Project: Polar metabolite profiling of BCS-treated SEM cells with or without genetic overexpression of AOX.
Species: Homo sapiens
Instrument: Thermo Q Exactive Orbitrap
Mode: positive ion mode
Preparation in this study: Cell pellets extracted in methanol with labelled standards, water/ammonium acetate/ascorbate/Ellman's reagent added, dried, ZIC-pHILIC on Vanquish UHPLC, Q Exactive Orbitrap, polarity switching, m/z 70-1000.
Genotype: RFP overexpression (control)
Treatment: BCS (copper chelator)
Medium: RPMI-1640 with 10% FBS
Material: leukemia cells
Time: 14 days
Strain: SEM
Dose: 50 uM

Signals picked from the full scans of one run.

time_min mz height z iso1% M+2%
12.41 243.964 4.9e5 1 8 -
12.41 234.076 2.2e5 - - -
12.41 828.418 1.7e5 - - -
12.41 993.499 1.3e5 - - -
12.41 993.298 9.7e4 1 39 -
12.41 271.005 7.4e4 - - -
12.41 823.589 7.0e4 3 75 -
12.41 190.049 6.5e4 - - -
12.41 499.949 6.0e4 - - -
12.41 278.973 5.7e4 - - -
12.41 286.979 4.9e4 - - -
12.41 210.100 4.6e4 - - -
12.41 993.098 4.1e4 - - -
12.41 823.422 4.1e4 3 146 -
12.41 326.252 3.6e4 - - -
12.44 828.083 2.5e5 - - -
12.44 304.022 1.6e5 1 21 16
12.44 345.049 1.5e5 1 24 16
12.44 284.990 1.0e5 - - -
12.44 483.971 1.0e5 - - -
12.44 176.139 8.0e4 - - -
12.44 292.987 5.7e4 - - -
12.44 383.020 5.2e4 - - -
12.44 250.050 4.0e4 - - -
12.46 709.927 3.2e5 - - -
12.46 250.987 1.7e5 - - -
12.46 505.958 1.1e5 - - -
12.46 827.749 7.5e4 - - -
12.46 828.751 6.8e4 - - -
12.46 710.643 4.8e4 - - -
12.46 322.032 4.4e4 - - -
12.46 378.064 3.9e4 - - -
12.49 189.159 3.0e5 1 10 -
12.49 483.990 2.2e5 1 12 -
12.51 361.038 5.7e4 - - -
12.51 830.419 5.0e4 - - -
12.51 400.086 3.7e4 - - -
12.54 710.214 2.4e5 - - -
12.54 621.438 6.3e4 - - -
12.54 621.187 4.1e4 - - -
